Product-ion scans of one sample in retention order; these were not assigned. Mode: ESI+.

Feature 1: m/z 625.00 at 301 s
112.1124=7, 285.0401=8, 300.0631=58, 301.0671=10, 315.0868=100, 316.0902=17, 337.0685=46, 338.0721=8, 361.2120=15, 365.1939=22, 406.2173=15, 553.3198=43, 554.3225=10, 567.2986=13

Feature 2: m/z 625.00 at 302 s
112.1124=10, 149.0240=9, 300.0634=56, 301.0675=10, 315.0870=100, 316.0905=17, 337.0688=43, 361.2137=10, 365.1943=34, 406.2173=23, 406.7187=8, 553.3199=60, 554.3234=14, 567.2991=16

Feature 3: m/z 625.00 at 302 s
112.1126=15, 133.0872=15, 149.0237=22, 300.0632=51, 315.0869=93, 316.0903=15, 337.0688=34, 365.1938=53, 406.2174=52, 406.7188=20, 553.3196=100, 554.3224=24, 567.2990=24, 569.3088=15

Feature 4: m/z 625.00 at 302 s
112.1124=16, 133.0869=18, 149.0236=33, 207.0657=18, 300.0631=25, 315.0865=46, 365.1937=55, 406.2169=70, 406.7181=24, 553.3196=100, 554.3225=24, 567.2990=27, 569.3097=18, 613.3400=18

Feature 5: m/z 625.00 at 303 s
112.1124=23, 133.0865=22, 149.0235=56, 207.0658=30, 281.2227=19, 315.0870=26, 365.1938=68, 406.2171=78, 406.7186=29, 553.3198=100, 554.3231=24, 567.2986=35, 569.3101=21, 613.3405=19

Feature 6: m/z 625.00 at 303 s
112.1121=32, 121.0288=28, 149.0237=100, 207.0659=56, 229.0483=27, 277.1891=28, 281.2225=29, 307.1520=24, 365.1939=92, 406.2171=66, 421.1112=31, 553.3201=80, 563.3777=31, 567.2990=44

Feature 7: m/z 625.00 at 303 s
112.1126=28, 121.0291=29, 149.0237=100, 151.0394=25, 207.0659=59, 229.0481=32, 277.1894=24, 281.2230=27, 365.1939=79, 406.2166=28, 421.1111=36, 553.3195=30, 563.3779=27, 567.2990=26

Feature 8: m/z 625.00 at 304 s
112.1127=26, 121.0288=28, 149.0237=100, 151.0395=25, 207.0657=54, 229.0481=31, 277.1892=18, 281.2228=23, 307.1527=25, 365.1939=82, 421.1111=31, 433.2415=21, 563.3780=21, 597.3453=25

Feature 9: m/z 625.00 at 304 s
112.1127=25, 121.0289=18, 123.0448=21, 149.0240=62, 151.0397=37, 207.0661=36, 229.0480=23, 307.1529=27, 365.1941=100, 366.1976=18, 421.1114=25, 469.1112=20, 563.3780=18, 597.3463=27

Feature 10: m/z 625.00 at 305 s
112.1122=29, 123.0444=31, 149.0235=52, 151.0394=54, 207.0661=34, 229.0475=26, 285.0758=21, 307.1518=24, 365.1935=100, 421.1109=35, 469.1108=33, 563.3766=23, 597.3450=30, 611.3251=21

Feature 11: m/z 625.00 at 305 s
112.1122=45, 123.0442=51, 149.0235=55, 151.0394=90, 207.0660=44, 229.0476=39, 284.0682=24, 285.0756=33, 365.1935=100, 421.1107=55, 469.1104=57, 563.3779=51, 597.3459=55, 611.3250=35

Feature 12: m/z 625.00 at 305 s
112.1122=61, 123.0444=57, 149.0237=66, 151.0395=100, 207.0663=51, 229.0479=48, 285.0757=35, 311.1824=34, 365.1943=83, 421.1115=75, 469.1112=63, 563.3781=96, 597.3470=82, 611.3256=46

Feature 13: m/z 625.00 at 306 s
112.1127=56, 123.0446=30, 149.0237=54, 151.0397=55, 207.0661=42, 229.0479=34, 311.1828=33, 365.1940=44, 421.1113=53, 469.1112=30, 563.3777=100, 564.3810=29, 597.3461=84, 611.3247=44

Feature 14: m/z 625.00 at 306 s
112.1123=49, 149.0238=58, 207.0661=41, 229.0478=35, 281.0447=23, 311.1828=37, 365.1942=31, 405.2460=24, 421.1114=45, 563.3783=89, 564.3804=24, 597.3462=100, 598.3499=26, 611.3251=45

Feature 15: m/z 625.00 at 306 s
112.1124=40, 149.0240=58, 207.0661=37, 229.0479=34, 311.1831=26, 333.1795=18, 365.1947=21, 405.2460=19, 421.1107=32, 428.2307=15, 563.3777=52, 597.3465=100, 598.3495=27, 611.3256=36

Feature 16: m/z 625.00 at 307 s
112.1124=32, 149.0238=52, 207.0660=31, 229.0478=28, 311.1833=15, 333.1786=13, 365.1940=15, 405.2460=15, 421.1111=25, 428.2299=18, 563.3781=37, 597.3461=100, 598.3497=27, 611.3250=25

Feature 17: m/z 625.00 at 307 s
112.1124=25, 121.0292=10, 123.0811=13, 149.0236=42, 207.0659=23, 229.0479=19, 365.1939=12, 405.2460=11, 421.1114=17, 428.2302=20, 563.3787=32, 597.3461=100, 598.3499=27, 611.3251=18

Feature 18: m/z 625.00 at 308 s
112.1125=23, 121.0292=10, 123.0807=14, 133.0849=9, 149.0237=36, 207.0659=18, 229.0477=11, 365.1939=10, 421.1115=10, 428.2304=21, 563.3783=27, 597.3461=100, 598.3505=27, 611.3252=16

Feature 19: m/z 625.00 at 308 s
112.1124=22, 121.0287=11, 123.0809=16, 133.0845=10, 149.0239=40, 207.0662=18, 229.0482=9, 299.0559=11, 365.1949=10, 428.2310=24, 563.3788=27, 597.3467=100, 598.3503=27, 611.3261=18

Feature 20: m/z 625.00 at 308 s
112.1122=27, 121.0287=14, 123.0809=23, 133.0850=14, 149.0237=53, 207.0657=23, 299.0551=19, 365.1936=15, 428.2307=42, 428.7319=16, 563.3779=35, 597.3459=100, 598.3497=27, 611.3251=24

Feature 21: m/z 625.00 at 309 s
112.1123=36, 123.0807=34, 133.0856=22, 149.0237=73, 207.0660=30, 285.0766=22, 299.0553=34, 365.1936=23, 428.2307=94, 428.7315=37, 563.3781=48, 597.3461=100, 598.3498=27, 611.3256=35

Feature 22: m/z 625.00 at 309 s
112.1122=27, 123.0807=22, 149.0237=49, 207.0662=21, 285.0766=36, 299.0557=38, 365.1940=22, 428.2308=100, 428.7319=40, 429.2357=21, 450.2937=28, 563.3779=38, 597.3459=72, 611.3259=28

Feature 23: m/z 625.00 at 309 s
112.1123=32, 149.0239=40, 270.0528=32, 285.0768=68, 299.0561=59, 365.1943=29, 428.2308=95, 428.7324=37, 429.2367=26, 450.2942=40, 563.3784=35, 597.3464=100, 598.3503=27, 611.3257=33

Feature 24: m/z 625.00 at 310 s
112.1125=26, 149.0236=22, 270.0527=34, 285.0761=66, 299.0556=61, 365.1936=28, 428.2308=45, 429.2368=20, 450.2937=31, 483.0903=17, 563.3777=26, 597.3457=100, 598.3494=28, 611.3248=27

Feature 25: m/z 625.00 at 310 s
112.1124=21, 253.0502=15, 270.0529=36, 285.0765=73, 299.0560=49, 365.1940=25, 428.2313=17, 429.2387=19, 450.2941=16, 483.0906=14, 563.3785=20, 597.3464=100, 598.3503=27, 611.3253=24

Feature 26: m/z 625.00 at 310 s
112.1123=17, 137.0238=11, 225.0553=14, 253.0504=16, 270.0525=38, 285.0763=76, 286.0798=12, 299.0557=29, 365.1939=19, 429.2387=21, 563.3779=12, 597.3459=100, 598.3496=27, 611.3256=21

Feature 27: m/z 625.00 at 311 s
112.1124=15, 137.0235=11, 225.0556=16, 253.0504=18, 270.0529=42, 285.0764=82, 286.0804=14, 299.0559=16, 307.0587=10, 365.1943=12, 429.2388=27, 597.3461=100, 598.3502=27, 611.3255=22

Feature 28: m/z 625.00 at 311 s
112.1126=16, 137.0239=14, 149.0238=14, 213.0555=11, 225.0558=19, 253.0508=21, 270.0532=49, 285.0768=96, 286.0806=16, 307.0587=12, 429.2396=33, 597.3467=100, 598.3502=27, 611.3256=27

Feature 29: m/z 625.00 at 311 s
112.1120=21, 137.0236=13, 149.0236=20, 225.0557=18, 253.0505=19, 270.0531=48, 285.0765=100, 286.0799=16, 429.2387=32, 469.2090=14, 585.1586=16, 597.3466=90, 598.3501=25, 611.3258=34

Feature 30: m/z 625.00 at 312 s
112.1124=36, 149.0236=37, 253.0504=19, 267.1626=19, 270.0529=49, 285.0767=100, 331.2085=19, 405.2455=20, 429.2382=29, 469.2092=35, 585.1595=20, 597.3463=84, 598.3491=22, 611.3259=51

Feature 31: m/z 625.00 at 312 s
112.1123=79, 149.0235=83, 185.0840=42, 207.0661=46, 267.1629=46, 270.0526=43, 285.0767=100, 331.2093=55, 343.1736=39, 405.2453=40, 469.2089=78, 481.2767=33, 597.3453=74, 611.3249=68

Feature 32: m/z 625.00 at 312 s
112.1125=99, 114.0918=42, 149.0238=100, 185.0850=63, 207.0657=49, 267.1629=74, 285.0766=55, 331.2099=89, 343.1727=41, 405.2462=49, 469.2090=76, 481.2779=46, 563.3783=42, 611.3248=51

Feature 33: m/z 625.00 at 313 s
112.1124=86, 114.0914=44, 149.0237=85, 185.0847=79, 207.0659=45, 226.1597=41, 267.1628=80, 269.0817=41, 331.2094=100, 405.2456=42, 450.2423=76, 461.2360=42, 469.2098=43, 563.3777=58

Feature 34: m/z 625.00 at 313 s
112.1123=62, 114.0916=36, 149.0237=66, 185.0844=68, 207.0658=30, 226.1598=31, 267.1630=76, 269.0810=32, 305.1009=30, 331.2094=100, 450.2430=97, 450.7448=37, 461.2362=38, 563.3784=66

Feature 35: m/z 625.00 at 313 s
112.1122=46, 114.0918=26, 133.0869=23, 149.0240=53, 185.0841=51, 207.0664=22, 267.1628=59, 269.0819=24, 331.2094=97, 450.2431=100, 450.7447=42, 461.2350=23, 477.2662=32, 563.3779=54

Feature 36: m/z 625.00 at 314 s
112.1124=33, 114.0918=18, 133.0870=20, 149.0238=45, 185.0845=30, 207.0660=16, 267.1628=35, 315.0869=21, 331.2097=77, 379.2105=16, 450.2437=100, 450.7456=44, 477.2668=31, 563.3777=38

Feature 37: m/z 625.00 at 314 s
112.1122=26, 130.0294=15, 133.0871=18, 148.0399=15, 149.0240=36, 185.0841=15, 267.1625=18, 300.0638=14, 315.0872=19, 331.2096=59, 450.2434=100, 450.7448=41, 477.2668=24, 563.3781=29

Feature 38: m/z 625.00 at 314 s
112.1127=16, 130.0293=13, 133.0867=16, 148.0402=15, 149.0242=26, 263.2123=12, 300.0630=12, 315.0868=15, 331.2095=38, 450.2435=100, 450.7453=43, 451.2456=13, 477.2673=12, 563.3777=21

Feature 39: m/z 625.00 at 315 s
112.1125=12, 130.0291=14, 133.0864=14, 148.0397=14, 149.0238=22, 263.2122=11, 300.0633=13, 315.0868=17, 331.2095=34, 450.2435=100, 450.7449=41, 451.2459=12, 510.2462=10, 563.3781=19

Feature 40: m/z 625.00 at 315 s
112.1124=15, 130.0293=21, 133.0870=18, 148.0400=20, 149.0242=31, 263.2125=16, 300.0638=19, 315.0876=23, 331.2099=56, 450.2440=100, 450.7452=43, 451.2467=13, 510.2472=17, 563.3787=19

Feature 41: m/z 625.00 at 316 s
112.1123=19, 130.0294=28, 133.0870=18, 148.0398=27, 149.0240=42, 263.2127=27, 300.0634=23, 315.0874=30, 331.2096=100, 332.2132=17, 450.2437=86, 450.7454=35, 510.2470=21, 563.3782=17

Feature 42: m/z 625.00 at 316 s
112.1126=17, 130.0291=19, 133.0871=10, 148.0397=20, 149.0239=32, 263.2122=22, 300.0633=13, 308.2222=15, 315.0867=17, 331.2094=100, 332.2129=16, 450.2441=33, 450.7451=13, 510.2465=11

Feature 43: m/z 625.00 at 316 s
112.1126=14, 130.0291=11, 148.0398=12, 149.0237=22, 207.0659=9, 263.2129=15, 290.2124=15, 308.2233=25, 315.0870=8, 331.2100=100, 332.2132=15, 449.2727=8, 450.2442=12, 587.3035=9

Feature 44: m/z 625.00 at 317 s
112.1123=13, 149.0236=15, 207.0664=8, 229.0474=5, 263.2130=8, 290.2122=21, 308.2227=34, 309.2261=6, 331.2096=100, 332.2134=15, 421.1116=6, 427.2676=7, 449.2719=7, 587.3030=9

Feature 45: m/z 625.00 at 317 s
112.1122=12, 149.0236=11, 207.0655=7, 229.0484=5, 263.2131=5, 290.2111=23, 308.2222=37, 309.2259=7, 331.2092=100, 332.2126=15, 417.3102=5, 427.2666=5, 449.2721=7, 587.3019=9

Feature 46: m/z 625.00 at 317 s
84.9598=4, 112.1123=11, 149.0238=9, 207.0661=7, 229.0487=5, 290.2116=19, 308.2228=29, 309.2267=5, 331.2095=100, 332.2127=15, 417.3111=7, 421.1119=4, 449.2722=6, 587.3031=7

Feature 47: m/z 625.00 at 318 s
84.9604=4, 112.1125=11, 149.0234=6, 207.0657=5, 229.0481=4, 238.1594=4, 290.2120=11, 308.2225=17, 331.2097=100, 332.2130=16, 417.3112=8, 418.3088=5, 449.2727=5, 587.3021=5

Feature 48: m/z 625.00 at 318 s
112.1125=9, 114.0920=3, 149.0239=6, 207.0662=5, 238.1601=4, 290.2115=5, 308.2225=8, 331.2096=100, 332.2131=16, 417.3117=8, 418.3076=7, 449.2725=5, 563.3775=4, 587.3018=3

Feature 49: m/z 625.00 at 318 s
112.1124=8, 114.0919=4, 133.0863=4, 149.0242=6, 207.0663=4, 238.1595=4, 288.1967=4, 331.2100=100, 332.2135=16, 417.3119=9, 418.3072=10, 449.2725=4, 472.2558=4, 563.3772=6

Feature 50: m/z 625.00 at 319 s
112.1125=8, 114.0925=4, 133.0873=5, 149.0241=6, 207.0662=5, 238.1602=4, 288.1971=7, 331.2100=100, 332.2133=16, 417.3116=9, 418.3068=13, 449.2734=5, 472.2567=10, 563.3781=8

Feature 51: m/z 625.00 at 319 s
112.1123=8, 133.0869=5, 149.0240=6, 184.0738=5, 288.1962=7, 315.0873=6, 331.2098=100, 332.2132=16, 417.3116=11, 418.3063=16, 449.2729=5, 472.2568=17, 472.7584=7, 563.3784=10

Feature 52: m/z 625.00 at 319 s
112.1126=9, 133.0869=5, 149.0241=6, 184.0738=6, 288.1962=6, 315.0875=8, 331.2099=100, 332.2134=17, 417.3115=13, 418.3069=15, 449.2724=5, 472.2568=28, 472.7591=12, 563.3784=12

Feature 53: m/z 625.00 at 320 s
112.1123=9, 133.0866=5, 149.0243=5, 184.0737=6, 315.0877=8, 331.2098=100, 332.2136=16, 417.3113=15, 418.3076=12, 449.2732=6, 472.2567=35, 472.7589=15, 473.2602=5, 563.3781=13

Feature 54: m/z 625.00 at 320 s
112.1127=9, 133.0876=7, 315.0872=6, 331.2098=100, 332.2133=16, 335.2336=6, 417.3117=25, 418.3106=11, 451.2856=6, 469.2449=7, 472.2568=54, 472.7590=23, 473.2602=7, 563.3782=14

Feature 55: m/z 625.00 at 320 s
112.1124=10, 133.0873=10, 331.2102=100, 332.2141=15, 335.2331=10, 417.3120=41, 418.3126=14, 449.2714=6, 469.2462=11, 472.2574=87, 472.7593=37, 473.2610=11, 479.2470=6, 563.3786=13

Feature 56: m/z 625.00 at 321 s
112.1125=11, 133.0868=11, 331.2098=81, 332.2135=13, 335.2330=11, 417.3116=44, 418.3131=13, 469.2453=12, 472.2568=100, 472.7590=43, 473.2600=12, 479.2471=8, 480.2414=7, 563.3787=10

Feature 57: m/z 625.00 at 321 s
112.1124=16, 133.0875=12, 331.2097=84, 332.2136=13, 335.2330=11, 417.3118=46, 418.3138=12, 449.2728=9, 469.2452=12, 472.2567=100, 472.7590=41, 473.2603=13, 479.2468=14, 563.3779=11

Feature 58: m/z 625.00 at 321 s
112.1125=24, 133.0876=14, 331.2096=100, 332.2132=15, 387.2002=12, 417.3112=37, 418.3134=10, 431.2257=12, 449.2720=12, 472.2565=74, 472.7589=30, 479.2463=19, 505.2622=13, 563.3788=12

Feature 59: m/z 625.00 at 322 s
112.1125=31, 114.0918=12, 133.0872=14, 149.0240=12, 331.2094=100, 332.2128=15, 387.1991=21, 417.3113=18, 449.2715=13, 472.2569=40, 472.7583=16, 479.2466=18, 505.2628=15, 563.3777=19

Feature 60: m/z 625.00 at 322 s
84.9602=15, 112.1127=39, 133.0869=15, 238.1591=17, 279.0940=13, 321.1672=13, 331.2094=100, 332.2133=16, 387.1999=41, 449.2726=16, 472.2564=22, 479.2476=13, 563.3784=31, 576.4114=14

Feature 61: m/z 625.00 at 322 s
84.9601=22, 112.1123=64, 114.0921=23, 133.0876=23, 149.0243=21, 238.1587=31, 279.0930=20, 321.1684=25, 331.2093=100, 387.1993=77, 449.2718=25, 521.2928=29, 563.3782=46, 576.4095=26

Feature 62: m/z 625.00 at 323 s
84.9604=22, 112.1125=71, 114.0921=21, 133.0873=23, 149.0240=21, 238.1596=27, 279.0950=24, 321.1683=27, 331.2096=77, 387.1999=100, 449.2730=26, 521.2935=42, 563.3790=32, 576.4106=32

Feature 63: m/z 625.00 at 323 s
84.9598=21, 112.1123=66, 114.0923=24, 133.0873=20, 201.0469=19, 238.1594=21, 255.2437=19, 321.1682=27, 331.2086=52, 363.2262=29, 387.1995=100, 449.2708=22, 521.2923=48, 576.4091=32

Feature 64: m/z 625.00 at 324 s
84.9600=28, 112.1125=89, 114.0917=32, 149.0243=27, 201.0476=27, 279.0941=29, 288.1972=30, 321.1678=36, 331.2086=53, 363.2255=58, 387.1994=100, 449.2723=29, 521.2935=59, 576.4091=36

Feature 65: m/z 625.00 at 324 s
112.1124=96, 114.0918=36, 207.0665=32, 247.2173=41, 288.1963=46, 315.0878=32, 316.2278=35, 321.1688=35, 331.2096=51, 363.2267=100, 387.1990=73, 449.2726=31, 494.2691=50, 521.2943=49

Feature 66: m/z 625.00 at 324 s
112.1125=88, 114.0919=37, 133.0874=33, 247.2178=62, 288.1967=46, 289.2270=30, 315.0874=31, 316.2277=29, 331.2094=37, 363.2258=88, 387.1996=41, 451.2786=36, 494.2700=100, 494.7711=39

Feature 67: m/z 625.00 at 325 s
112.1125=50, 114.0920=19, 133.0880=25, 165.1389=22, 247.2179=48, 279.0947=17, 285.0765=21, 288.1968=18, 289.2268=19, 363.2253=37, 451.2780=28, 493.2982=18, 494.2698=100, 494.7721=43

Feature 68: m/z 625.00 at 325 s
83.0604=18, 112.1123=38, 114.0915=16, 133.0870=21, 165.1390=22, 247.2177=48, 285.0768=28, 289.2279=18, 363.2259=16, 451.2768=21, 494.2697=100, 494.7712=45, 495.2740=14, 501.2603=16

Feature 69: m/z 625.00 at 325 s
83.0603=12, 112.1120=26, 114.0926=11, 133.0867=16, 165.1384=16, 247.2177=37, 285.0765=32, 289.2280=15, 375.2352=9, 451.2792=10, 494.2701=100, 494.7723=45, 495.2731=15, 501.2609=11

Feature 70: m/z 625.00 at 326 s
83.0605=9, 89.0602=6, 112.1125=16, 133.0874=14, 165.1389=11, 247.2179=26, 285.0766=25, 289.2287=9, 375.2349=7, 494.2704=100, 494.7720=44, 495.2739=14, 501.2598=7, 502.2560=7

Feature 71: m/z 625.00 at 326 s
83.0607=9, 112.1124=14, 133.0869=12, 165.1390=11, 247.2174=23, 285.0765=23, 289.2276=7, 375.2349=6, 491.2627=7, 494.2699=100, 494.7719=44, 495.2734=14, 501.2597=7, 502.2566=7

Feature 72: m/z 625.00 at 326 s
83.0606=13, 112.1124=16, 133.0869=12, 165.1389=16, 247.2177=36, 285.0767=30, 289.2290=7, 375.2354=9, 491.2613=7, 494.2702=100, 494.7720=45, 495.2733=14, 501.2592=11, 502.2558=8

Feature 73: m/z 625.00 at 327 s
83.0606=28, 112.1125=25, 133.0868=14, 165.1390=36, 247.2177=78, 248.2210=13, 285.0768=51, 331.2094=12, 375.2353=18, 493.2999=10, 494.2706=100, 494.7722=43, 495.2729=13, 501.2603=20

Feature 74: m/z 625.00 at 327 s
83.0605=35, 112.1127=28, 133.0868=11, 165.1389=43, 247.2177=100, 248.2211=17, 285.0767=49, 289.2283=11, 331.2097=12, 375.2345=21, 493.2991=11, 494.2704=49, 494.7726=21, 501.2603=20

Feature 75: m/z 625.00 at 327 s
83.0607=39, 84.9603=13, 112.1127=34, 114.0925=13, 165.1391=48, 247.2176=100, 248.2210=19, 279.0941=13, 285.0767=44, 331.2093=14, 375.2350=28, 493.2988=13, 494.2711=24, 501.2591=15

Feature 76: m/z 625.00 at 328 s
55.0548=17, 83.0605=77, 83.0857=24, 84.9599=42, 91.0541=16, 112.1127=63, 114.0922=18, 149.0237=14, 165.1390=41, 247.2182=100, 248.2205=16, 285.0776=31, 375.2357=35, 493.2995=15

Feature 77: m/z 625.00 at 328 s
83.0602=35, 84.9600=28, 112.1126=84, 114.0915=32, 165.1387=46, 201.0477=27, 207.0660=26, 247.2174=100, 279.0954=34, 285.0766=34, 363.1441=32, 375.2351=84, 376.2072=26, 493.2985=34

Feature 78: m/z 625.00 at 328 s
84.9597=34, 91.0544=28, 112.1124=96, 114.0917=39, 149.0241=29, 201.0476=33, 238.1600=29, 247.2171=59, 289.2281=30, 363.1434=40, 375.2358=100, 376.2081=44, 493.2965=40, 549.2897=31

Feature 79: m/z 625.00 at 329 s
84.9604=42, 112.1122=96, 114.0920=48, 238.1595=33, 247.2171=34, 279.0943=34, 289.2280=47, 363.1436=55, 375.2357=100, 376.2067=64, 451.2798=49, 493.2974=45, 549.2882=44, 564.3616=36

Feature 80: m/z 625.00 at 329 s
84.9602=39, 112.1124=88, 114.0914=41, 133.0863=34, 289.2279=66, 363.1418=41, 375.2358=100, 376.2088=63, 451.2799=62, 493.2979=49, 513.2675=34, 516.2816=62, 549.2872=49, 564.3625=42

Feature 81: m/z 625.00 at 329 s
84.9602=29, 112.1122=71, 114.0916=33, 133.0871=33, 289.2281=64, 363.1438=36, 375.2360=77, 376.2077=41, 451.2792=61, 493.2991=37, 516.2813=100, 516.7835=41, 549.2880=37, 564.3627=26

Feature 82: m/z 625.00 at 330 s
112.1121=43, 114.0919=21, 133.0870=18, 189.1380=20, 279.0948=17, 289.2281=45, 335.2310=20, 363.1423=22, 375.2355=42, 451.2795=31, 493.2983=21, 516.2825=100, 516.7839=45, 517.2855=17

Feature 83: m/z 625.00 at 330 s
112.1125=32, 114.0918=15, 133.0869=14, 189.1387=19, 289.2279=38, 335.2305=15, 363.1422=16, 375.2352=28, 451.2820=13, 493.2982=14, 516.2824=100, 516.7842=44, 517.2856=17, 523.2726=15

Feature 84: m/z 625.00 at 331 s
112.1124=23, 114.0921=9, 133.0874=12, 152.1073=10, 189.1389=15, 289.2280=33, 291.2054=23, 335.2310=12, 363.1426=13, 375.2360=17, 516.2833=100, 516.7849=45, 517.2855=15, 523.2730=11

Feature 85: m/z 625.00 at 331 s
112.1125=17, 133.0866=11, 152.1072=14, 189.1385=11, 289.2276=25, 291.2051=31, 335.2308=10, 363.1421=9, 375.2357=12, 516.2830=100, 516.7848=48, 517.2858=15, 523.2726=8, 524.2679=8

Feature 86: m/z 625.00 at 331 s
112.1124=18, 133.0867=11, 152.1074=20, 189.1387=8, 289.2281=18, 291.2049=48, 363.1426=9, 375.2366=11, 431.2244=9, 516.2829=100, 516.7848=47, 517.2863=15, 523.2725=10, 524.2700=9

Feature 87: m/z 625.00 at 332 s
112.1123=22, 124.1125=14, 133.0869=14, 152.1072=43, 289.2276=15, 291.2046=94, 292.2083=16, 363.1426=13, 375.2357=16, 431.2255=22, 516.2827=100, 516.7847=49, 517.2860=16, 523.2723=16

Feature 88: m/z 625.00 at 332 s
100.1124=10, 112.1125=17, 124.1124=15, 133.0872=9, 152.1074=44, 291.2050=100, 292.2080=16, 363.1434=11, 375.2354=11, 431.2256=26, 479.1545=9, 516.2826=44, 516.7846=22, 523.2731=14

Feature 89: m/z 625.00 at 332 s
100.1122=10, 112.1125=16, 124.1126=15, 133.0864=8, 152.1072=42, 291.2049=100, 292.2082=16, 363.1436=11, 375.2350=11, 431.2257=35, 479.1541=8, 516.2831=23, 516.7851=10, 523.2720=10

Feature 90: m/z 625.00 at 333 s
100.1125=11, 112.1126=22, 124.1123=14, 152.1076=44, 291.2050=100, 292.2086=16, 363.1422=12, 375.2365=12, 431.2260=51, 432.2293=10, 475.2524=9, 479.1551=10, 516.2828=12, 564.3634=11

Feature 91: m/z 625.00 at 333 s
84.9603=15, 112.1125=35, 114.0918=17, 152.1071=43, 291.2048=100, 292.2083=16, 363.1425=17, 375.2361=21, 431.2259=75, 432.2292=15, 464.3104=14, 475.2534=19, 479.1533=17, 564.3629=26

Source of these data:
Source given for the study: cover crops
Sample: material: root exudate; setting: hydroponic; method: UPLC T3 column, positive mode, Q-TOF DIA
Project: CoverCrop RootExudates LCMS/MS DIA
Keywords: cover crops, root exudates
Repository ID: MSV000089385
